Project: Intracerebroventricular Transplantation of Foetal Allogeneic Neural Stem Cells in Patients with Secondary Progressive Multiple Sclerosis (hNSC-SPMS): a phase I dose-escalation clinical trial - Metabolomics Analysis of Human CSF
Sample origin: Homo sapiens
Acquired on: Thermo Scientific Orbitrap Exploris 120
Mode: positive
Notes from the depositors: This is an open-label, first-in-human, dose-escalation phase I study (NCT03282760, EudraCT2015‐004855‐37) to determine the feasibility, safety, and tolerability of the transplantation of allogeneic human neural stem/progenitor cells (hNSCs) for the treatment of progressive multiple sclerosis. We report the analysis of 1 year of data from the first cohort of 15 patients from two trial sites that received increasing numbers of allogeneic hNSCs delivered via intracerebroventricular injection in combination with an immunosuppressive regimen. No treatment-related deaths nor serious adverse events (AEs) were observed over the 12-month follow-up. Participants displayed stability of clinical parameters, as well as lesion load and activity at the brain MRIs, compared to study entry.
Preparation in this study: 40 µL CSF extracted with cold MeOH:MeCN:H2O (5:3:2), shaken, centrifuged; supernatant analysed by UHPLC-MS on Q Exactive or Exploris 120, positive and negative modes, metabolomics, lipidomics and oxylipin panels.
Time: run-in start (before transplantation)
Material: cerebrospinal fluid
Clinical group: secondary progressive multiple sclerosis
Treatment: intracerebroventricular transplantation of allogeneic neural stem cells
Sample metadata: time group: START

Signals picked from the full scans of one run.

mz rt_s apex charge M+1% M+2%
284.2948 239 7.7e4 - - -
191.0013 239 1.2e5 - - -
115.5221 239 1.1e5 - - -
362.2256 239 8.3e4 - - -
115.9642 239 7.3e5 - - -
91.0276 239 8.5e4 - - -
631.1932 239 8.1e4 - - -
635.1486 239 8.0e4 - - -
411.0939 239 7.3e4 - - -
132.9758 239 6.9e4 - - -
954.0500 239 6.6e4 - - -
954.9051 240 1.1e5 - - -
77.0012 240 8.6e4 - - -
819.1480 240 7.9e4 - - -
954.9767 240 6.8e4 - - -
536.1660 240 1.1e5 - - -
953.7614 240 6.9e4 - - -
891.5796 240 2.2e5 - - -
120.0256 240 1.2e5 - - -
131.9299 240 1.1e5 - - -
127.9723 240 1.1e5 - - -
741.1961 240 9.2e4 - - -
160.0055 240 7.8e4 - - -
359.8189 240 6.3e4 - - -
213.9462 240 5.7e4 - - -
93.0042 240 1.6e5 - - -
125.5356 240 1.2e5 - - -
297.0372 240 8.5e4 - - -
786.9841 240 8.2e4 - - -
271.9166 240 7.0e4 - - -
562.1291 240 6.3e4 - - -
143.9968 240 5.6e4 - - -
785.7486 241 1.4e5 - - -
110.0088 241 1.2e5 - - -
834.7308 241 6.0e4 - - -
119.0295 241 2.5e5 - - -
891.6481 241 1.1e5 - - -
122.9640 241 8.1e4 - - -
355.2845 241 6.1e4 - - -
115.9642 241 6.9e5 - - -
101.0112 241 7.5e4 - - -
132.0655 241 5.2e4 - - -
343.2480 241 4.8e4 - - -
156.9906 241 6.1e5 - - -
145.0353 241 2.9e5 - - -
234.6336 241 6.9e4 - - -
130.0863 241 6.1e4 - - -
172.9906 241 4.8e4 - - -
203.0811 242 2.1e5 - - -
703.2147 242 8.7e4 - - -
80.0495 242 6.2e4 - - -
300.9207 242 4.4e4 - - -
78.9990 242 9.5e4 - - -
261.4653 242 8.9e4 - - -
300.5551 242 7.6e4 - - -
94.5469 242 6.7e4 - - -
100.0395 242 6.2e4 - - -
181.9958 242 1.4e5 - - -
160.9836 242 6.5e4 - - -
539.1472 242 6.1e4 - - -
955.1905 242 5.6e4 - - -
107.0199 243 2.3e5 - - -
140.9618 243 6.5e4 - - -
285.2061 243 5.3e4 - - -
84.0809 243 6.8e4 - - -
181.9960 243 1.3e5 - - -
448.1170 243 9.5e4 - - -
596.1558 243 6.6e4 - - -
111.5302 243 4.9e4 - - -
104.0085 243 4.8e4 - - -
610.1846 244 7.7e4 - - -
131.0349 244 6.5e4 - - -
333.5475 244 5.5e4 - - -
142.9912 244 5.2e4 - - -
103.0111 244 5.1e4 - - -
100.1123 244 5.0e4 - - -
183.9822 244 5.6e4 - - -
326.9201 244 4.6e4 - - -
112.5278 244 7.2e5 - - -
221.0346 244 8.8e4 - - -
201.9836 244 6.5e4 - - -
135.9702 244 4.9e4 - - -
224.1281 244 4.7e4 - - -
115.9642 245 5.7e5 - - -
101.0118 245 1.0e5 - - -
197.0008 245 6.4e4 - - -
114.5189 245 5.7e4 - - -
153.1274 245 5.1e4 - - -
110.0085 245 5.1e4 - - -
259.8942 245 5.1e4 - - -
98.0163 245 1.4e5 - - -
181.9959 245 1.3e5 - - -
217.9985 245 6.3e4 - - -
78.4999 245 4.7e4 - - -
116.9621 245 6.8e4 - - -
115.5221 245 5.4e4 - - -
117.0244 245 5.1e4 - - -
129.0547 245 4.4e4 - - -
130.0500 245 5.0e4 - - -
131.0350 246 6.2e4 - - -
72.9371 246 6.0e4 - - -
235.9598 246 5.8e4 - - -
241.0743 246 4.3e4 - - -
125.9537 246 4.6e4 - - -
102.0095 247 1.4e5 - - -
242.9825 247 1.1e5 - - -
96.9610 247 8.4e4 - - -
236.9387 247 5.2e4 - - -
176.9719 247 5.3e5 - - -
357.0669 247 6.7e4 - - -
140.9513 247 4.2e4 - - -
173.9886 247 1.1e5 - - -
299.9127 247 1.1e5 - - -
128.9509 247 1.2e5 - - -
503.1079 247 5.5e4 - - -
115.9642 248 5.0e5 - - -
159.9647 248 1.5e5 - - -
147.9705 248 1.3e5 - - -
227.9828 248 1.2e5 - - -
170.4879 248 4.8e4 - - -
298.2458 248 6.9e4 - - -
155.9872 248 6.3e4 - - -
149.9559 248 5.4e4 - - -
100.1123 248 4.9e4 - - -
117.9348 248 4.7e4 - - -
174.9765 248 4.3e4 - - -
112.5198 248 2.2e5 - - -
103.0087 248 5.6e4 - - -
122.0194 248 4.9e4 - - -
89.0027 248 4.5e4 - - -
98.0162 248 9.5e4 - - -
172.9962 248 5.7e4 - - -
160.9722 248 5.3e4 - - -
154.0444 248 5.1e4 - - -
68.9935 249 7.3e5 - - -
120.5257 249 7.2e4 - - -
375.0951 249 4.9e4 - - -
300.5554 249 4.6e4 - - -
114.0915 249 5.3e4 - - -
142.9912 249 5.0e4 - - -
221.9939 249 4.9e4 - - -
235.9598 249 4.7e4 - - -
153.9934 249 4.5e4 - - -
430.0885 249 4.4e4 - - -
111.9846 249 4.3e4 - - -
185.9888 249 4.2e4 - - -
239.2006 250 4.9e4 - - -
146.0529 250 4.8e4 - - -
72.9372 250 4.5e4 - - -
169.9976 250 7.4e4 - - -
104.0084 251 4.8e4 - - -
119.5173 251 7.1e4 - - -
217.0032 251 5.4e4 - - -
73.0465 251 5.3e4 - - -
584.2052 251 4.3e4 - - -
83.0388 251 5.4e4 - - -
110.0088 251 5.2e4 - - -
359.0287 251 4.7e4 - - -
114.5166 251 6.0e4 - - -
123.0554 251 5.0e4 - - -
90.5096 251 4.7e4 - - -
172.9960 252 4.3e4 - - -
197.9924 252 7.8e4 - - -
333.2909 252 4.8e4 - - -
186.9926 252 8.4e4 - - -
612.1682 252 4.5e4 - - -
172.0968 252 4.2e4 - - -
193.9773 252 4.2e4 - - -
98.0161 253 9.2e4 - - -
135.0805 253 4.2e4 - - -
130.9665 253 4.9e5 - - -
257.2669 253 5.3e4 - - -
153.1274 253 4.8e4 - - -
401.3416 253 4.4e4 - - -
160.9719 253 4.4e4 - - -
503.1078 253 5.7e4 - - -
149.9404 253 4.2e4 - - -
68.9935 254 6.0e5 - - -
67.9959 254 6.6e4 - - -
73.0465 254 4.3e4 - - -
234.9566 254 4.6e4 - - -
143.0703 254 4.3e4 - - -
162.9981 255 6.8e4 - - -
254.2197 255 4.2e4 - - -
101.0119 255 6.9e4 - - -
375.0951 255 5.1e4 - - -
535.1706 255 5.5e4 - - -
181.9958 255 7.7e4 - - -
78.5003 255 5.7e4 - - -
612.1680 255 5.1e4 - - -
449.1140 256 4.7e4 - - -
187.9593 256 4.2e4 - - -
125.5356 256 5.4e4 - - -
365.1936 256 4.2e4 - - -
68.9935 257 5.7e5 - - -
115.9642 257 3.7e5 - - -
119.5174 257 5.7e4 - - -
584.2052 258 5.8e4 - - -
98.0603 258 4.8e4 - - -
90.5070 258 5.5e5 - - -
